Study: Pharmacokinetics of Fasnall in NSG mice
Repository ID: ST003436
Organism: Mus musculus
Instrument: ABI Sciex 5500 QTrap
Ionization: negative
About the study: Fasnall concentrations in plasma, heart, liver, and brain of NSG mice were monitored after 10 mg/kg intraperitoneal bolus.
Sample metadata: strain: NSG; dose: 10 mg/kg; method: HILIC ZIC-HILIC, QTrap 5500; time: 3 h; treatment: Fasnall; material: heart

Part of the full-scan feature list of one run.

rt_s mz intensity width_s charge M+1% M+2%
38 227.202 1.6e3 22 - - -
56 269.249 7.3e2 10 - - -
80 255.230 2.3e5 18 - - -
80 253.217 4.6e4 17 - - -
80 269.249 2.5e4 13 - - -
84 227.202 3.3e4 17 - - -
88 143.108 4.9e4 13 - - -
135 227.202 9.1e2 10 - - -
156 227.202 2.0e3 10 - - -
158 88.052 2.5e4 10 - - -
160 73.030 6.9e4 12 - - -
184 87.009 1.2e7 18 - - -
184 71.014 2.5e5 14 - - -
198 59.014 5.4e5 63 - - -
222 147.045 2.0e5 14 - - -
226 44.998 1.0e6 120 - - -
241 62.033 3.2e6 75 - - -
265 78.960 1.4e5 4 - - -
266 78.960 1.6e5 7 - - -
268 408.011 1.6e3 13 - - -
280 78.960 1.8e4 6 - - -
284 120.012 1.1e4 4 - - -
284 78.960 5.0e3 12 - - -
291 408.011 4.6e3 12 - - -
291 78.960 2.5e3 10 - - -
296 120.012 1.1e4 9 - - -
317 120.012 1.6e4 7 - - -
320 87.009 2.7e3 19 - - -
325 78.960 1.7e4 7 - - -
325 408.011 1.1e4 8 - - -
327 78.960 1.8e4 9 - - -
329 78.960 1.4e4 7 - - -
329 408.011 8.0e3 7 - - -
332 78.960 5.2e3 5 - - -
338 78.960 2.9e3 5 - - -
345 120.012 4.7e4 7 - - -
349 99.009 2.8e3 11 - - -
351 408.011 6.5e2 18 - - -
354 78.960 4.0e3 8 - - -
356 272.900 3.0e5 12 - - -
356 73.033 3.1e4 16 - - -
356 78.960 5.0e3 14 - - -
360 78.960 5.5e3 8 - - -
367 120.012 3.5e4 8 - - -
367 408.011 1.6e4 6 - - -
369 78.960 4.7e4 8 - - -
371 102.056 2.5e6 12 - - -
371 128.035 5.2e5 12 - - -
371 78.960 5.9e4 8 - - -
371 408.011 3.3e4 12 - - -
373 78.960 5.5e4 12 - - -
375 78.960 4.4e4 6 - - -
379 79.957 1.4e7 22 - - -
383 78.960 7.7e3 8 - - -
387 88.040 1.1e6 14 - - -
387 115.004 2.7e5 14 - - -
389 120.012 6.9e3 16 - - -
397 99.009 1.6e4 12 - - -
399 73.033 1.3e5 12 - - -
407 408.011 9.6e2 15 - - -
409 120.012 6.6e3 10 - - -
411 78.960 7.2e2 12 - - -
424 120.012 8.6e3 8 - - -
424 74.007 5.2e2 17 - - -
426 115.004 3.3e6 6 - - -
430 115.004 6.0e6 9 - - -
430 71.014 2.1e6 11 - - -
432 71.014 1.8e6 13 - - -
432 79.957 8.7e5 9 - - -
432 87.009 2.9e3 15 - - -
434 115.004 4.3e6 9 - - -
439 408.011 5.3e2 18 - - -
443 426.020 5.3e2 13 - - -
447 120.012 6.9e3 11 - - -
452 408.011 1.2e3 13 - - -
464 71.014 7.2e4 9 - - -
469 426.020 7.1e2 15 - - -
471 408.011 1.7e3 9 - - -
495 71.014 9.9e4 8 - - -
503 71.014 2.3e4 20 - - -
512 111.009 3.4e6 20 - - -
512 173.009 3.0e5 30 - - -
531 408.011 1.8e2 15 - - -
